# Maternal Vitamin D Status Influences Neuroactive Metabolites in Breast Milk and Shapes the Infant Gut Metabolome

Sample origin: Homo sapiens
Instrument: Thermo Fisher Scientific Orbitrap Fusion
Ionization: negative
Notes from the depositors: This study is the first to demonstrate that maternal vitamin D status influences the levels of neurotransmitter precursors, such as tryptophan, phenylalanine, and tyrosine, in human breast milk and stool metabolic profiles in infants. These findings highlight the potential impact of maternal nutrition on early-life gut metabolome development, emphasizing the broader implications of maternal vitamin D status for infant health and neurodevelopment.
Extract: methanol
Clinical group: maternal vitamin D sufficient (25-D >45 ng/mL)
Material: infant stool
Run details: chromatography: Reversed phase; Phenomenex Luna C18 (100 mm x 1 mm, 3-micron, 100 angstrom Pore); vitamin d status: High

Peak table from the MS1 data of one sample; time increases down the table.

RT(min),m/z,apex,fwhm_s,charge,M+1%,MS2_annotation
15.65,129.056,4.9e5,5,-,-,C6H9O3-
15.66,445.209,1.3e5,12,1,25,
15.75,201.113,3.8e5,7,1,11,C10H17O4-
15.79,389.208,1.6e5,9,1,23,
15.85,267.160,2.3e5,8,-,-,
15.89,497.312,2.8e5,9,1,31,
15.92,421.259,1.5e5,10,1,24,
15.92,467.265,1.4e5,13,1,28,
15.97,158.082,1.6e5,84,-,-,
16.12,116.928,3.4e5,24,-,-,
16.15,469.281,5.6e5,8,1,26,C25H41O8-
16.18,487.237,2.4e5,32,-,-,
16.23,168.989,7.2e5,160,-,-,
16.28,511.328,1.3e5,11,1,29,
16.36,451.270,2.7e5,9,1,29,
16.36,506.333,2.7e5,9,1,27,
16.47,423.275,1.8e5,18,1,27,
16.55,215.129,3.1e5,8,1,12,
16.57,453.286,7.6e5,12,1,28,
16.57,499.328,4.2e5,8,1,28,
16.60,513.343,1.4e5,9,1,34,
16.63,407.280,3.3e5,9,1,24,
16.69,469.281,2.6e5,9,1,28,C25H41O8-
16.70,451.270,1.5e6,8,1,27,
16.70,405.264,2.1e6,8,1,28,C24H37O5-
16.72,536.323,1.8e5,8,1,32,
16.80,449.254,4.7e5,9,1,27,
16.80,513.343,1.8e5,10,1,32,
16.81,605.298,1.6e5,11,1,37,
16.87,329.233,1.9e5,11,1,20,
16.89,352.028,2.1e5,112,-,-,
16.97,481.317,5.3e5,8,1,31,
16.97,468.130,3.1e5,31,1,19,
17.05,479.301,1.6e5,9,1,31,
17.09,453.286,1.9e6,8,1,28,
17.10,407.280,9.4e5,8,1,26,
17.21,336.159,4.9e5,39,2,38,
17.22,447.239,1.6e5,7,-,-,
17.31,451.270,1.1e7,10,1,28,C25H39O7-
17.31,405.264,7.0e6,9,1,27,C24H37O5-
17.31,441.241,2.3e5,10,-,-,
17.31,473.252,2.0e5,11,-,-,C25H38NaO7-
17.31,550.187,1.6e5,11,1,36,
17.35,229.145,1.5e5,9,1,13,
17.42,158.082,1.4e5,5,-,-,
17.46,403.249,1.8e6,8,1,25,
17.46,116.928,3.0e5,13,-,-,
17.48,449.254,1.3e6,10,1,27,
17.56,495.333,2.7e5,13,-,-,
17.62,116.928,3.1e5,6,-,-,
17.72,453.286,9.7e5,8,1,28,
17.74,481.317,2.1e5,10,1,33,
17.77,483.333,2.6e5,9,1,29,
17.86,168.989,7.5e5,52,-,-,
17.89,116.928,3.1e5,28,-,-,
17.90,158.082,1.5e5,39,-,-,
17.92,355.249,1.8e5,19,1,23,
17.93,328.162,1.9e5,19,2,34,
17.98,453.232,5.9e5,22,1,27,
18.09,552.203,1.4e5,13,1,40,
18.10,243.160,2.5e5,9,1,15,
18.10,475.268,1.9e5,13,-,-,
18.11,443.257,2.7e5,10,1,26,
18.12,453.286,1.4e7,10,1,28,
18.12,407.280,5.2e6,10,1,26,
18.18,451.271,1.3e6,9,1,28,
18.18,405.265,7.0e5,9,1,26,C24H37O5-
18.24,469.226,4.7e5,32,1,26,
18.26,158.082,1.4e5,10,-,-,
18.32,453.232,6.0e5,26,-,-,
18.54,331.249,1.3e5,9,1,21,
18.60,591.318,2.6e5,11,-,-,
18.80,313.238,1.3e5,11,-,-,
18.83,158.082,1.6e5,28,-,-,
18.86,467.211,1.7e5,25,1,26,
18.89,116.929,3.2e5,4,-,-,
18.92,445.190,1.7e5,13,1,24,
18.92,429.195,1.5e5,15,1,25,
18.95,465.322,1.8e5,10,1,29,
18.98,293.176,1.9e5,10,1,18,
19.06,116.928,3.6e5,12,-,-,
19.12,158.082,1.4e5,44,-,-,
19.14,116.928,3.6e5,6,-,-,
19.23,435.275,1.1e6,8,1,27,C25H39O6-
19.26,385.169,4.3e5,14,1,20,
19.40,469.226,5.6e5,23,1,27,
19.40,116.928,3.6e5,10,-,-,
19.49,361.238,1.3e5,28,-,-,
19.52,116.928,3.6e5,3,-,-,
19.54,420.250,3.1e6,9,1,24,
19.54,374.244,4.6e5,10,1,22,
19.54,337.238,1.4e5,10,-,-,
19.67,487.237,2.3e5,14,1,27,
19.69,116.929,3.6e5,4,-,-,
19.71,116.928,4.0e5,10,-,-,
19.77,433.259,2.0e5,9,1,25,
19.79,116.928,3.7e5,1,-,-,
19.79,158.082,1.4e5,46,-,-,
19.91,116.928,3.9e5,8,-,-,
19.99,293.176,5.8e5,9,1,18,
20.00,445.190,2.3e5,15,1,23,
20.10,116.928,3.8e5,6,-,-,
20.15,429.195,1.5e5,16,1,23,
20.20,116.928,3.8e5,7,-,-,
20.29,437.291,1.2e6,9,1,28,C25H41O6-
20.29,471.242,1.3e5,26,-,-,
20.44,438.262,1.4e5,12,1,20,
20.47,116.928,4.0e5,13,-,-,
20.57,158.082,1.4e5,16,-,-,
20.58,168.989,1.3e6,296,-,-,
20.61,212.979,1.2e6,225,1,4,
20.72,116.928,3.8e5,7,-,-,
20.74,435.275,2.7e5,10,1,27,C25H39O6-
20.78,158.082,1.3e5,9,-,-,
20.83,397.205,3.3e5,30,-,-,
20.89,116.928,3.9e5,8,-,-,
21.01,116.929,3.9e5,2,-,-,
21.03,116.928,4.1e5,5,-,-,
21.08,500.269,1.4e5,17,1,32,
21.10,158.082,1.5e5,20,-,-,
21.12,116.929,4.0e5,3,-,-,
21.14,116.928,4.0e5,2,-,-,
21.16,116.928,4.0e5,2,-,-,
21.30,315.254,1.3e5,10,1,21,
21.36,116.928,4.2e5,6,-,-,
21.48,445.190,3.3e5,19,-,-,
21.54,540.331,2.2e5,11,1,29,
21.62,116.929,4.0e5,2,-,-,
21.64,116.928,4.2e5,4,-,-,
21.65,158.082,1.4e5,22,-,-,
21.72,116.928,4.3e5,6,-,-,
21.76,116.928,4.2e5,5,-,-,
21.84,116.928,4.3e5,4,-,-,
21.87,277.144,2.2e5,9,1,17,
21.92,452.278,4.8e5,11,1,23,LPE 16:0; C21H44NO7P [M-H]-
22.00,540.331,2.6e6,11,1,27,
22.10,443.174,5.9e5,19,-,-,
22.14,116.929,3.9e5,2,-,-,
22.14,444.178,1.4e5,19,-,-,
22.24,271.228,2.3e5,10,-,-,
22.25,158.082,1.3e5,29,-,-,
22.35,207.103,2.0e5,10,1,13,
22.44,116.928,4.5e5,4,-,-,
22.52,295.228,2.0e5,13,1,19,
22.55,415.281,1.9e6,10,1,23,C21H39N2O6-
22.60,116.928,4.4e5,2,-,-,
22.70,116.928,4.6e5,8,-,-,
22.87,116.928,4.4e5,2,-,-,
22.90,389.091,1.5e5,20,-,-,
22.96,116.928,4.7e5,6,-,-,
23.04,116.928,4.6e5,6,-,-,
23.12,116.928,4.6e5,5,-,-,
23.15,443.174,1.6e5,21,-,-,
23.16,116.928,4.8e5,2,-,-,
23.27,413.200,1.4e5,21,1,24,
23.31,116.928,4.5e5,3,-,-,
23.37,116.928,4.7e5,4,-,-,
23.42,297.243,2.2e6,10,1,20,
23.42,365.230,1.4e5,11,1,20,
23.53,328.249,6.7e5,9,1,19,
23.53,345.243,2.7e5,22,1,23,
23.70,429.297,1.4e6,11,1,25,
23.70,321.243,2.3e5,28,1,21,
23.71,116.928,4.6e5,8,-,-,
23.77,116.928,4.6e5,3,-,-,
23.83,116.929,4.5e5,3,-,-,
23.83,328.249,7.7e5,10,1,19,
23.93,116.928,4.8e5,12,-,-,
23.94,462.963,1.2e6,186,-,-,
23.95,418.973,2.1e5,169,-,-,
24.08,116.928,4.7e5,5,-,-,
24.13,116.928,4.8e5,7,-,-,
24.23,116.928,4.8e5,2,-,-,
24.26,116.928,4.9e5,3,-,-,
24.27,383.153,4.5e5,25,1,21,
24.33,116.928,4.9e5,10,-,-,
24.53,116.928,4.7e5,3,-,-,
24.57,116.929,4.2e5,2,-,-,
24.62,250.145,1.5e5,10,1,14,
24.66,116.928,4.0e5,3,-,-,
24.67,568.361,1.1e6,9,1,31,LPC 18:0; C26H54NO7P [M+HCOO]-
24.73,116.929,4.4e5,2,-,-,
24.75,116.928,4.3e5,8,-,-,
24.87,116.928,3.7e5,5,-,-,
24.88,299.259,1.0e7,12,1,20,
24.88,599.525,2.2e6,9,1,40,
24.89,335.236,2.3e5,15,1,18,
24.89,399.184,1.7e5,10,1,17,
24.91,116.928,3.5e5,2,-,-,
24.95,342.265,5.1e5,15,1,18,
24.95,116.928,3.7e5,3,-,-,
25.01,116.928,4.2e5,2,-,-,
25.01,367.246,1.8e5,20,1,20,
25.21,168.989,6.8e5,182,-,-,
25.35,116.928,4.6e5,18,-,-,
25.36,464.315,1.3e5,10,1,25,
25.46,116.929,4.3e5,3,-,-,
25.49,271.228,1.9e5,10,1,18,
25.51,116.929,4.3e5,2,-,-,
25.56,116.928,4.5e5,7,-,-,
25.64,485.221,2.3e5,27,1,26,
25.67,116.928,4.4e5,10,-,-,
25.78,271.228,6.8e5,11,1,17,
25.86,116.928,4.5e5,10,-,-,
25.87,411.184,7.0e5,27,1,22,
25.87,471.242,2.2e5,35,1,23,
26.00,116.928,4.2e5,1,-,-,
26.11,116.928,4.3e5,3,-,-,
26.15,116.928,4.2e5,4,-,-,
26.22,116.928,4.4e5,3,-,-,
26.25,116.928,4.4e5,6,-,-,
26.32,116.929,3.9e5,2,-,-,
26.38,116.929,3.7e5,2,-,-,
26.55,116.928,4.1e5,6,-,-,
26.59,116.928,3.9e5,5,-,-,
26.67,116.928,4.0e5,8,-,-,
26.78,285.243,2.4e5,9,1,18,
26.88,116.928,3.8e5,9,-,-,
27.04,443.301,1.8e5,5,1,24,
27.05,116.928,3.6e5,3,-,-,
27.13,116.928,3.4e5,7,-,-,
27.26,116.928,3.3e5,5,-,-,
27.33,116.928,3.2e5,3,-,-,
27.41,116.928,3.1e5,5,-,-,
27.46,116.928,2.9e5,4,-,-,
27.52,116.928,3.0e5,3,-,-,
27.67,116.928,2.9e5,5,-,-,
27.75,116.928,2.6e5,7,-,-,
27.86,116.928,2.6e5,5,-,-,
27.90,116.928,2.3e5,1,-,-,
27.94,116.928,2.4e5,5,-,-,
28.10,116.928,2.3e5,7,-,-,
28.11,116.928,2.2e5,1,-,-,
28.19,116.928,2.0e5,4,-,-,
28.23,115.921,1.3e5,2,-,-,
28.30,116.928,2.0e5,3,-,-,
28.31,144.923,1.3e5,8,-,-,
28.32,115.921,1.4e5,5,-,-,
28.40,116.928,2.0e5,13,-,-,
28.40,115.921,1.4e5,4,-,-,
28.42,144.923,1.4e5,7,-,-,
28.44,115.921,1.6e5,2,-,-,
28.44,144.923,1.4e5,2,-,-,
28.45,168.989,4.5e5,40,-,-,
28.55,116.928,1.5e5,3,-,-,
28.59,116.928,1.5e5,1,-,-,
28.74,116.928,1.6e5,5,-,-,
28.90,116.928,1.6e5,6,-,-,
28.91,115.921,1.7e5,15,-,-,
28.95,116.928,1.4e5,7,-,-,
29.06,116.928,1.3e5,4,-,-,
29.08,144.923,1.3e5,6,-,-,
29.21,168.989,3.0e5,20,-,-,
29.22,116.928,1.5e5,4,-,-,
29.22,115.921,1.4e5,4,-,-,
29.30,355.158,1.4e6,4,1,17,
29.30,134.895,3.1e5,3,-,-,
29.30,168.989,3.0e5,35,-,-,
29.30,617.482,2.1e5,4,1,43,
29.30,144.923,1.7e5,6,-,-,
29.30,116.928,1.6e5,4,-,-,
29.30,115.921,1.5e5,4,-,-,
29.30,100.934,1.3e5,12,-,-,
29.33,115.921,1.4e5,7,-,-,
29.33,116.928,1.4e5,3,-,-,
29.34,144.923,1.4e5,3,-,-,
29.40,144.923,1.4e5,3,-,-,
29.41,116.928,1.3e5,4,-,-,
29.42,134.895,1.7e5,6,-,-,
29.45,144.923,1.5e5,4,-,-,
29.53,116.928,1.4e5,6,-,-,
29.57,144.923,1.5e5,2,-,-,
29.58,116.928,1.5e5,3,-,-,
29.60,134.895,1.4e5,4,-,-,
29.60,116.929,1.3e5,2,-,-,
29.61,100.934,1.3e5,3,-,-,
29.63,381.173,3.3e5,8,1,18,
29.63,134.895,1.5e5,1,-,-,
29.63,116.928,1.3e5,5,-,-,
29.69,115.921,1.6e5,10,-,-,
29.70,134.895,1.4e5,4,-,-,
29.74,144.923,1.3e5,2,-,-,
29.79,116.928,1.6e5,2,-,-,
29.79,115.921,1.5e5,4,-,-,
29.82,116.929,1.4e5,2,-,-,
29.82,134.895,1.4e5,9,-,-,
30.05,116.928,1.5e5,11,-,-,
30.14,212.979,3.4e5,7,-,-,
30.14,144.923,1.3e5,11,-,-,
30.28,116.929,1.3e5,4,-,-,
30.31,318.979,6.6e6,17,1,6,
30.31,115.921,1.4e5,3,-,-,
30.31,116.928,1.3e5,3,-,-,
30.36,116.928,1.3e5,9,-,-,
30.44,144.923,1.4e5,8,-,-,
30.69,212.979,3.7e5,2,1,3,
30.69,168.989,3.2e5,25,-,-,
30.69,116.928,1.4e5,6,-,-,
30.69,115.921,1.3e5,3,-,-,
30.86,212.979,2.9e5,3,1,5,
30.86,168.989,2.5e5,44,-,-,
31.16,115.921,1.4e5,9,-,-,
31.18,116.928,1.5e5,4,-,-,
31.20,212.979,2.7e5,6,1,5,
31.62,116.928,1.3e5,3,-,-,
31.69,116.928,1.3e5,8,-,-,
31.79,362.969,1.3e7,13,1,7,
31.79,144.923,1.6e5,4,-,-,
31.80,212.979,3.1e5,13,1,4,
31.80,100.934,1.3e5,9,-,-,
31.81,168.989,2.8e5,24,-,-,
31.81,116.928,1.3e5,11,-,-,
31.99,116.928,1.3e5,4,-,-,
32.00,115.921,1.4e5,8,-,-,
32.02,144.923,1.5e5,6,-,-,
32.03,134.895,1.3e5,3,-,-,
32.08,134.895,1.3e5,6,-,-,
32.09,383.189,6.0e5,11,1,18,
32.23,116.928,1.5e5,5,-,-,
32.31,212.979,3.0e5,7,1,4,
32.32,168.989,2.4e5,18,1,4,
32.35,115.921,1.3e5,3,-,-,
32.38,116.928,1.3e5,8,-,-,
32.46,116.928,1.3e5,5,-,-,
32.50,212.979,3.5e5,6,1,4,
32.50,144.923,1.4e5,5,-,-,
32.57,116.928,1.4e5,4,-,-,
32.59,116.929,1.3e5,3,-,-,
32.69,116.928,1.5e5,4,-,-,
32.69,115.921,1.4e5,9,-,-,
32.74,116.928,1.4e5,4,-,-,
32.74,144.923,1.3e5,5,-,-,
32.80,212.979,3.5e5,6,-,-,
32.80,168.989,2.7e5,29,-,-,
32.80,144.923,1.5e5,3,-,-,
32.81,116.928,1.3e5,5,-,-,
32.85,168.989,2.2e5,13,-,-,
32.86,116.928,1.3e5,6,-,-,
33.12,212.979,3.4e5,2,1,4,
33.12,168.989,2.6e5,5,1,3,
33.12,144.923,1.4e5,4,-,-,
33.21,212.979,2.3e5,7,1,3,
33.23,168.989,1.8e5,8,-,-,
33.40,212.979,1.9e5,2,-,-,
33.47,168.989,1.6e5,4,-,-,
33.52,318.979,2.6e6,2,1,6,
33.54,212.979,1.9e5,2,-,-,
33.59,212.979,1.5e5,4,1,5,
33.69,318.979,1.8e6,8,-,-,
33.72,212.979,2.3e5,2,1,4,
33.72,168.989,1.6e5,3,1,3,
33.95,212.979,1.6e5,3,1,5,
34.04,212.979,1.7e5,2,-,-,
34.04,168.989,1.3e5,2,-,-,
34.09,318.979,1.8e6,2,1,6,
34.15,362.969,2.5e6,3,1,8,
34.15,318.979,1.8e6,2,1,6,
34.24,212.979,1.9e5,3,-,-,
34.24,168.989,1.3e5,8,1,3,
34.28,318.979,1.8e6,3,1,7,
34.37,212.979,1.5e5,2,-,-,
34.43,318.979,1.9e6,3,1,6,
34.48,212.979,1.6e5,2,-,-,
34.58,212.979,1.6e5,3,-,-,
34.58,168.989,1.4e5,4,1,4,
34.72,318.979,1.8e6,2,1,6,
35.21,116.929,1.5e5,4,-,-,
35.24,174.956,3.5e5,16,1,4,
35.43,116.928,4.0e5,17,-,-,
35.44,413.200,1.7e5,17,1,23,
35.44,462.963,1.5e5,48,1,10,
35.44,158.082,1.3e5,5,-,-,
35.53,116.928,3.5e5,2,-,-,
35.57,487.237,3.1e5,32,-,-,
35.59,174.956,1.3e5,6,-,-,
35.65,158.082,1.4e5,8,-,-,
35.66,362.969,1.3e7,60,1,8,
35.66,318.979,6.6e6,60,1,6,
35.67,116.928,3.3e5,21,-,-,
35.83,469.226,4.0e5,28,-,-,
35.93,207.931,1.3e5,3,-,-,
36.02,207.931,1.4e5,3,-,-,
36.03,116.928,2.9e5,74,-,-,
36.04,207.931,1.5e5,2,-,-,
36.10,190.928,2.6e5,100,-,-,
36.11,146.939,1.5e5,59,1,4,
36.30,168.989,6.9e5,64,-,-,
36.33,429.195,2.0e5,28,-,-,
36.48,307.856,2.2e5,97,-,-,
36.57,352.853,3.4e5,94,1,5,
36.62,145.931,2.8e5,68,-,-,
36.63,158.082,1.9e5,57,-,-,C7H12NO3-
36.73,146.939,1.3e5,23,-,-,
36.85,207.931,2.2e5,86,-,-,
36.85,233.931,1.3e5,105,-,-,
36.85,158.082,2.0e5,13,-,-,
36.93,145.931,2.8e5,22,-,-,
36.93,158.082,2.0e5,5,-,-,
37.02,158.082,2.0e5,4,-,-,
37.06,158.082,1.8e5,2,-,-,
